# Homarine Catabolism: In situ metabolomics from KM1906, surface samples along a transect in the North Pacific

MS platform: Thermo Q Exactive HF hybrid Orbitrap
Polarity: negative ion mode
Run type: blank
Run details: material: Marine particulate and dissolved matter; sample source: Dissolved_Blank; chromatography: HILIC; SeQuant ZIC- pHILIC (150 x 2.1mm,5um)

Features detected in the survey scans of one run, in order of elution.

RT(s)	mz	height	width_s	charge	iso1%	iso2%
261	174.961	4.7e4	7	-	-	-
262	101.023	8.2e4	33	-	-	-
262	157.011	7.4e4	46	-	-	-
262	112.998	5.8e4	4	-	-	-
262	99.044	5.7e4	9	-	-	-
263	107.933	8.1e4	43	-	-	-
263	157.086	5.6e4	9	-	-	-
265	209.999	5.5e4	8	-	-	-
266	61.001	2.6e5	13	-	-	-
266	233.924	8.5e4	27	-	-	-
266	164.035	5.1e4	24	-	-	-
268	238.127	6.4e4	17	-	-	-
268	94.931	6.1e4	11	-	-	-
269	212.235	2.1e5	11	-	-	-
269	61.115	1.8e5	62	-	-	-
269	88.039	8.2e4	26	-	-	-
269	99.019	5.8e4	6	-	-	-
269	281.249	1.1e5	154	-	-	-
270	144.975	6.4e4	21	-	-	-
271	132.056	3.4e5	6	-	-	-
271	91.029	3.0e5	8	-	-	-
271	120.056	2.0e5	18	-	-	-
271	105.045	1.9e5	6	-	-	-
271	145.051	1.8e5	7	-	-	-
271	123.055	1.7e5	6	-	-	-
271	171.067	1.3e5	18	-	-	-
271	148.051	1.2e5	6	-	-	-
271	130.040	1.1e5	6	-	-	-
271	150.066	1.0e5	13	-	-	-
271	111.019	9.1e4	31	-	-	-
271	95.024	6.6e4	9	-	-	-
271	107.049	6.1e4	11	-	-	-
271	206.046	6.0e4	22	-	-	-
271	124.005	4.7e4	14	-	-	-
272	116.927	2.7e5	19	-	-	-
272	161.035	1.5e5	26	-	-	-
272	144.045	1.4e5	37	-	-	-
272	135.035	8.6e4	23	-	-	-
272	61.036	6.9e4	16	-	-	-
272	249.970	6.2e4	20	-	-	-
272	176.929	4.9e4	13	-	-	-
273	93.019	8.2e4	6	-	-	-
274	183.102	8.0e4	12	-	-	-
275	95.975	1.1e5	74	-	-	-
276	227.081	9.6e4	32	-	-	-
277	227.202	8.4e4	39	-	-	-
277	156.943	5.1e4	6	-	-	-
278	131.070	1.4e5	23	-	-	-
278	166.050	7.6e4	11	-	-	-
278	283.630	7.3e4	32	-	-	-
279	132.056	3.1e5	5	-	-	-
279	145.051	2.0e5	7	-	-	-
279	105.045	1.8e5	5	-	-	-
279	212.018	1.6e5	6	-	-	-
279	133.051	1.2e5	6	-	-	-
279	109.941	6.2e4	16	-	-	-
279	127.039	6.1e4	6	-	-	-
280	146.024	6.8e4	22	-	-	-
281	162.959	8.6e4	6	-	-	-
281	122.071	7.9e4	34	-	-	-
281	208.934	7.2e4	40	-	-	-
281	211.912	3.2e5	5	-	-	-
281	152.035	5.7e4	17	-	-	-
282	65.997	9.8e4	18	-	-	-
282	100.039	7.4e4	16	-	-	-
283	91.029	3.4e5	10	-	-	-
283	83.035	3.3e5	16	-	-	-
283	82.029	2.2e5	4	-	-	-
283	92.024	2.1e5	5	-	-	-
283	86.024	2.0e5	15	-	-	-
283	65.013	1.9e5	9	-	-	-
283	136.051	1.8e5	7	-	-	-
283	111.055	1.7e5	7	-	-	-
283	68.013	1.6e5	7	-	-	-
283	81.045	1.1e5	15	-	-	-
283	138.066	9.1e4	6	-	-	-
283	122.035	8.2e4	8	-	-	-
285	122.024	6.2e4	5	-	-	-
286	99.044	5.1e4	7	-	-	-
287	93.000	1.0e5	18	-	-	-
287	61.036	9.7e4	18	-	-	-
287	257.936	7.2e4	5	-	-	-
288	313.931	2.8e5	9	-	-	-
289	212.018	1.4e5	20	-	-	-
289	236.953	7.2e4	6	-	-	-
290	215.837	1.0e5	13	-	-	-
291	212.235	2.3e5	5	-	-	-
291	186.905	9.8e4	7	-	-	-
293	206.163	9.7e4	26	-	-	-
293	212.240	1.6e5	19	-	-	-
293	107.049	6.2e4	7	-	-	-
295	231.943	2.2e5	9	-	-	-
296	227.079	1.5e5	7	-	-	-
296	157.011	9.5e4	6	-	-	-
297	61.979	3.3e5	12	-	-	-
298	124.983	2.8e5	20	-	-	-
298	124.030	6.8e4	20	-	-	-
299	61.861	2.2e5	11	-	-	-
299	62.032	9.5e4	14	-	-	-
299	61.951	7.7e4	7	-	-	-
300	109.040	3.4e5	5	-	-	-
300	82.040	2.7e5	15	-	-	-
300	339.927	1.6e5	21	-	-	-
301	227.075	1.9e5	12	-	-	-
302	250.892	3.0e5	19	-	-	-
302	209.949	2.4e5	10	-	-	-
302	249.893	1.4e5	25	-	-	-
303	62.013	3.5e5	11	-	-	-
303	212.235	2.9e5	8	-	-	-
303	61.861	2.5e5	6	-	-	-
303	62.114	2.5e5	12	-	-	-
303	273.076	2.1e5	26	-	-	-
303	316.921	1.2e5	31	-	-	-
303	123.961	7.2e4	9	-	-	-
304	417.905	1.7e5	23	-	-	-
305	61.962	2.6e5	11	-	-	-
305	161.913	1.3e5	15	-	-	-
307	98.024	1.1e5	3	-	-	-
308	109.040	3.2e5	8	-	-	-
308	132.056	1.9e5	7	-	-	-
309	123.963	7.4e4	6	-	-	-
311	212.241	1.7e5	11	-	-	-
312	183.102	6.0e4	5	-	-	-
313	180.090	1.9e5	28	-	-	-
313	135.097	1.0e5	31	-	-	-
313	169.086	6.6e4	11	-	-	-
314	236.953	8.2e4	8	-	-	-
314	93.018	6.6e4	31	-	-	-
315	107.049	8.8e4	13	-	-	-
316	101.980	5.5e4	10	-	-	-
317	61.018	3.4e5	6	-	-	-
317	210.059	3.2e5	22	-	-	-
317	149.076	9.3e4	37	-	-	-
318	154.014	1.5e5	20	-	-	-
318	117.018	1.1e5	11	-	-	-
318	65.997	1.1e5	18	-	-	-
318	61.969	8.8e4	12	-	-	-
318	94.931	8.1e4	4	-	-	-
318	112.998	7.3e4	13	-	-	-
318	144.975	6.0e4	6	-	-	-
319	212.017	1.7e5	44	-	-	-
319	283.629	7.2e4	54	-	-	-
320	227.058	1.2e5	33	-	-	-
320	249.970	7.0e4	13	-	-	-
320	314.931	6.4e4	5	-	-	-
321	180.094	3.5e5	30	1	14	-
321	86.024	1.6e5	13	-	-	-
321	63.961	6.7e4	21	-	-	-
321	91.980	5.3e4	13	-	-	-
322	101.060	3.0e5	251	-	-	-
322	82.040	2.6e5	5	-	-	-
322	178.081	1.7e5	32	-	-	-
322	61.036	7.0e4	8	-	-	-
323	212.132	1.6e5	111	-	-	-
323	125.899	7.2e4	5	-	-	-
325	187.007	7.6e4	16	-	-	-
325	183.102	7.2e4	5	-	-	-
325	215.083	6.6e4	22	-	-	-
325	103.039	4.5e4	7	-	-	-
328	92.024	2.9e5	5	-	-	-
328	82.029	2.3e5	9	-	-	-
328	136.051	2.2e5	5	-	-	-
328	120.056	2.1e5	7	-	-	-
328	105.045	1.8e5	12	-	-	-
328	150.066	1.7e5	7	-	-	-
328	111.055	1.6e5	5	-	-	-
328	212.241	1.4e5	17	-	-	-
328	133.051	1.4e5	7	-	-	-
328	159.066	1.3e5	10	-	-	-
328	107.024	1.3e5	9	-	-	-
328	65.997	1.1e5	5	-	-	-
328	157.051	1.0e5	8	-	-	-
328	98.024	9.5e4	11	-	-	-
328	137.035	7.6e4	11	-	-	-
328	122.966	4.1e4	7	-	-	-
329	206.163	9.2e4	23	-	-	-
329	135.035	8.4e4	181	-	-	-
329	87.008	4.6e4	5	-	-	-
330	234.932	5.4e4	4	-	-	-
331	212.235	2.9e5	9	-	-	-
331	152.035	7.1e4	9	-	-	-
331	95.028	6.2e4	7	-	-	-
331	292.192	6.0e4	13	-	-	-
331	115.026	5.5e4	24	-	-	-
331	115.003	4.7e4	9	-	-	-
332	61.969	9.0e4	15	-	-	-
332	146.024	6.7e4	9	-	-	-
334	91.039	1.6e5	23	-	-	-
334	101.023	9.8e4	6	-	-	-
334	157.086	5.3e4	9	-	-	-
334	95.068	4.5e4	6	-	-	-
335	227.202	8.4e4	80	-	-	-
335	103.039	7.2e4	30	-	-	-
335	215.082	6.3e4	8	-	-	-
335	94.931	6.1e4	15	-	-	-
336	136.051	7.7e4	10	-	-	-
336	99.044	6.7e4	36	-	-	-
336	100.039	4.6e4	12	-	-	-
336	172.121	4.4e4	6	-	-	-
337	281.249	1.0e5	22	-	-	-
337	121.051	9.4e4	18	-	-	-
339	109.941	8.1e4	48	-	-	-
339	170.996	6.9e4	21	-	-	-
339	61.036	7.2e4	10	-	-	-
339	88.039	6.6e4	9	-	-	-
339	122.966	6.4e4	8	-	-	-
340	169.098	7.2e4	24	-	-	-
341	115.003	4.4e4	7	-	-	-
342	114.935	3.0e5	7	-	-	-
344	169.086	6.3e4	64	-	-	-
344	113.060	5.2e4	23	-	-	-
345	91.980	5.4e4	7	-	-	-
346	146.097	7.4e4	57	-	-	-
346	152.035	5.9e4	18	-	-	-
347	172.121	6.9e4	6	-	-	-
348	249.970	6.7e4	31	-	-	-
349	200.002	1.8e5	21	-	-	-
349	117.055	1.3e5	46	-	-	-
349	143.070	8.5e4	29	-	-	-
349	114.935	2.9e5	5	-	-	-
351	332.884	4.6e4	7	-	-	-
352	268.946	1.3e5	33	-	-	-
352	172.121	6.9e4	17	-	-	-
352	211.787	4.7e4	8	-	-	-
353	107.049	4.5e4	15	-	-	-
354	183.102	7.7e4	36	-	-	-
354	87.008	6.4e4	19	-	-	-
354	115.003	5.3e4	18	-	-	-
355	212.018	1.3e5	18	-	-	-
355	117.928	6.0e4	11	-	-	-
355	215.082	5.5e4	7	-	-	-
356	227.071	1.0e5	23	-	-	-
356	79.956	8.3e4	28	-	-	-
356	195.939	5.0e4	7	-	-	-
356	124.015	4.3e4	7	-	-	-
357	136.051	1.4e5	11	-	-	-
357	61.036	6.4e4	20	-	-	-
357	144.975	5.4e4	13	-	-	-
358	473.283	1.1e5	30	-	-	-
358	292.192	5.0e4	18	-	-	-
358	113.060	4.4e4	6	-	-	-
359	156.943	6.1e4	26	-	-	-
360	82.040	3.3e5	8	-	-	-
360	211.912	3.1e5	5	-	-	-
360	92.024	2.5e5	6	-	-	-
360	68.013	1.8e5	12	-	-	-
360	145.051	1.7e5	15	-	-	-
360	111.055	1.6e5	11	-	-	-
360	121.051	1.2e5	8	-	-	-
360	81.045	1.1e5	11	-	-	-
360	150.066	1.1e5	7	-	-	-
360	163.062	1.0e5	8	-	-	-
360	110.035	9.6e4	10	-	-	-
360	346.924	7.2e4	16	-	-	-
360	107.024	6.7e4	14	-	-	-
360	99.019	6.2e4	15	-	-	-
360	97.040	5.7e4	7	-	-	-
360	125.035	5.6e4	6	-	-	-
360	114.019	4.9e4	11	-	-	-
360	95.983	3.3e4	6	-	-	-
360	61.017	2.8e5	12	-	-	-
360	123.055	1.6e5	9	-	-	-
360	212.240	1.1e5	9	-	-	-
360	111.019	9.7e4	42	-	-	-
360	159.066	5.3e4	5	-	-	-
361	132.056	3.4e5	5	-	-	-
361	114.935	2.9e5	11	-	-	-
361	97.999	2.5e5	27	-	-	-
361	130.040	1.5e5	10	-	-	-
361	148.051	1.2e5	10	-	-	-
361	157.051	1.0e5	13	-	-	-
361	118.040	8.7e4	10	-	-	-
361	174.961	5.4e4	13	-	-	-
361	137.035	5.2e4	19	-	-	-
362	221.154	1.3e5	44	-	-	-
363	61.003	7.3e4	6	-	-	-
363	211.067	6.0e4	7	-	-	-
363	123.949	4.5e4	12	-	-	-
364	169.098	7.7e4	19	-	-	-
365	156.943	8.4e4	7	-	-	-
365	146.024	6.4e4	7	-	-	-
365	234.921	5.5e4	14	-	-	-
368	137.940	2.1e5	126	-	-	-
368	143.071	5.6e4	36	-	-	-
368	91.980	4.3e4	7	-	-	-
369	125.899	8.7e4	17	-	-	-
369	88.039	7.2e4	36	-	-	-
369	238.128	6.2e4	17	-	-	-
369	61.027	4.7e4	5	-	-	-
370	63.961	5.8e4	10	-	-	-
370	188.093	4.7e4	6	-	-	-
371	212.016	1.4e5	37	-	-	-
371	206.163	9.7e4	41	-	-	-
372	157.011	7.3e4	17	-	-	-
372	100.039	7.2e4	17	-	-	-
372	113.023	4.0e4	5	-	-	-
373	183.983	8.4e4	17	-	-	-
373	120.044	7.8e4	37	-	-	-
373	113.060	6.2e4	17	-	-	-
374	211.912	3.4e5	5	-	-	-
374	61.017	3.3e5	5	-	-	-
374	65.013	2.8e5	8	-	-	-
374	92.024	2.2e5	5	-	-	-
374	111.055	1.9e5	6	-	-	-
374	120.056	1.9e5	5	-	-	-
374	130.040	1.8e5	7	-	-	-
374	110.035	1.4e5	11	-	-	-
374	136.051	1.4e5	8	-	-	-
374	171.067	1.3e5	10	-	-	-
374	163.062	1.3e5	13	-	-	-
374	150.066	1.3e5	16	-	-	-
374	212.240	1.2e5	8	-	-	-
374	293.176	1.2e5	63	-	-	-
374	81.045	1.0e5	9	-	-	-
374	124.051	9.1e4	9	-	-	-
374	97.040	7.1e4	8	-	-	-
374	95.024	7.0e4	12	-	-	-
374	216.921	5.8e4	42	-	-	-
374	156.954	4.8e4	12	-	-	-
374	99.044	4.6e4	11	-	-	-
374	124.019	4.2e4	8	-	-	-
376	99.019	8.3e4	10	-	-	-
376	72.992	6.0e4	8	-	-	-
376	242.176	5.9e4	7	-	-	-
377	239.140	1.2e5	143	-	-	-
377	185.082	5.3e4	9	-	-	-
378	174.961	6.9e4	35	-	-	-
379	188.035	1.1e5	40	-	-	-
379	138.066	7.5e4	11	-	-	-
379	206.046	4.7e4	9	-	-	-
380	170.996	6.1e4	11	-	-	-
381	114.935	2.9e5	15	-	-	-
381	107.933	7.6e4	21	-	-	-
381	300.905	6.1e4	19	-	-	-
382	312.899	6.5e4	8	-	-	-
383	140.985	9.2e4	23	-	-	-
383	332.884	5.7e4	8	-	-	-
384	164.035	2.5e5	35	-	-	-
384	358.881	5.1e4	7	-	-	-
386	119.053	2.1e5	31	-	-	-
387	145.051	1.7e5	10	-	-	-
387	68.013	1.7e5	39	-	-	-
387	136.051	1.2e5	20	-	-	-
387	65.997	1.0e5	25	-	-	-
387	212.132	1.5e5	19	-	-	-
387	227.057	9.6e4	34	-	-	-
387	159.067	8.6e4	9	-	-	-
387	188.093	6.6e4	20	-	-	-
387	94.931	6.4e4	10	-	-	-
387	152.035	6.2e4	6	-	-	-
387	249.970	5.9e4	17	-	-	-
387	292.192	5.5e4	12	-	-	-
387	115.003	5.3e4	14	-	-	-
388	122.967	8.7e4	34	-	-	-
388	98.024	7.7e4	54	-	-	-
388	146.024	5.6e4	18	-	-	-
389	100.039	8.3e4	7	-	-	-
389	114.019	8.2e4	35	-	-	-
389	94.029	7.5e4	34	-	-	-
389	124.041	4.8e4	6	-	-	-
390	206.163	7.2e4	13	-	-	-
390	144.975	6.0e4	25	-	-	-
390	414.876	5.2e4	7	-	-	-
391	148.051	8.2e4	8	-	-	-
391	125.899	6.5e4	21	-	-	-
391	168.049	6.2e4	13	-	-	-
392	61.115	1.6e5	11	-	-	-
392	88.003	5.6e4	6	-	-	-
393	82.040	2.4e5	12	-	-	-
393	95.024	8.8e4	10	-	-	-
393	109.941	7.0e4	30	-	-	-
393	81.045	6.8e4	11	-	-	-
393	63.961	6.4e4	21	-	-	-
393	228.932	6.0e4	4	-	-	-
393	293.891	5.5e4	7	-	-	-
394	135.970	9.2e4	166	-	-	-
394	157.011	7.4e4	15	-	-	-
395	212.240	1.1e5	14	-	-	-
396	234.921	7.2e4	11	-	-	-
397	114.935	2.7e5	7	-	-	-
397	107.049	7.9e4	20	-	-	-
399	373.968	3.5e5	22	-	-	-
399	221.984	1.8e5	21	-	-	-
399	123.952	4.6e4	8	-	-	-
400	159.066	8.4e4	7	-	-	-
402	61.027	6.0e4	9	-	-	-
402	202.006	1.0e5	10	-	-	-
402	124.051	6.5e4	9	-	-	-
403	201.998	2.8e5	22	-	-	-
403	114.935	2.6e5	10	-	-	-
403	451.945	1.4e5	24	-	-	-
403	261.977	9.3e4	10	-	-	-
403	395.950	6.4e4	7	-	-	-
403	375.965	5.0e4	6	-	-	-
404	188.093	6.5e4	8	-	-	-
405	61.115	2.1e5	37	-	-	-
406	94.931	7.0e4	16	-	-	-
406	61.970	6.6e4	9	-	-	-
406	312.899	5.2e4	8	-	-	-
407	111.019	7.8e4	5	-	-	-
